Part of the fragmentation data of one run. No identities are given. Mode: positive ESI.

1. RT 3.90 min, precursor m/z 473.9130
326.828	29
357.150	24
379.168	29
429.739	28
459.255	25
466.942	29
471.898	51
472.250	53
472.305	27
473.911	100

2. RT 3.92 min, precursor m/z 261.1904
111.055	30
128.058	32
135.073	32
163.163	32
203.070	34
205.125	32
214.084	33
229.116	39
245.078	43
261.190	100

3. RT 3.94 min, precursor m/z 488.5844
106.023	83
167.068	77
285.816	100
380.219	85
432.144	73
436.936	83
447.129	80
481.249	69
481.297	69
486.585	85

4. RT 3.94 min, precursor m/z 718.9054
181.048	61
349.206	68
368.218	97
455.162	60
617.173	77
669.912	88
694.359	91
709.795	73
714.959	74
715.891	100

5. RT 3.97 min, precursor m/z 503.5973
262.114	32
265.100	31
293.079	33
317.161	33
373.096	32
387.891	31
496.595	75
496.945	33
501.891	37
503.596	100

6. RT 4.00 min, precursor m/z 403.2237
111.004	81
141.017	81
141.088	81
207.100	85
212.033	81
232.096	100
247.126	91
254.143	89
258.000	94
329.164	87

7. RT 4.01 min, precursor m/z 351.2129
147.114	22
209.061	24
223.838	29
235.123	21
292.224	20
321.182	20
349.164	49
349.177	24
349.200	39
351.216	100

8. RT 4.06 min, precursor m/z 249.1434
130.982	21
136.054	18
144.085	18
145.105	18
176.966	18
192.940	17
207.097	17
238.061	17
247.072	18
249.146	100

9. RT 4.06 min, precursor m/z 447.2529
148.124	14
240.102	13
277.067	13
277.091	13
293.133	14
317.113	13
335.165	12
382.688	15
445.207	21
447.257	100

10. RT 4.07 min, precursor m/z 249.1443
164.031	48
185.933	36
204.086	37
209.945	40
218.230	51
234.080	39
239.067	44
241.999	34
247.129	72
249.145	100

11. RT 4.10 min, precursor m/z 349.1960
154.883	30
181.045	33
203.109	27
211.131	32
279.085	29
328.197	27
347.141	27
347.185	52
347.211	31
349.199	100

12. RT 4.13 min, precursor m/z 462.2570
107.049	100
199.118	58
202.118	56
276.154	58
281.117	58
287.177	61
368.868	56
409.198	68
410.206	70
443.232	65

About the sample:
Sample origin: Homo sapiens
Acquired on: maXis
Preparation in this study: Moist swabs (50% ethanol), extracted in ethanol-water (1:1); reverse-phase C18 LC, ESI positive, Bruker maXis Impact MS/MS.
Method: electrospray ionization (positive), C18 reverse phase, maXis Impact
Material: skin swab
Clinical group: healthy
Extract: ethanol-water (1:1)
Project: 3D molecular analysis of skin surface -man -Woman. MS/MS Data
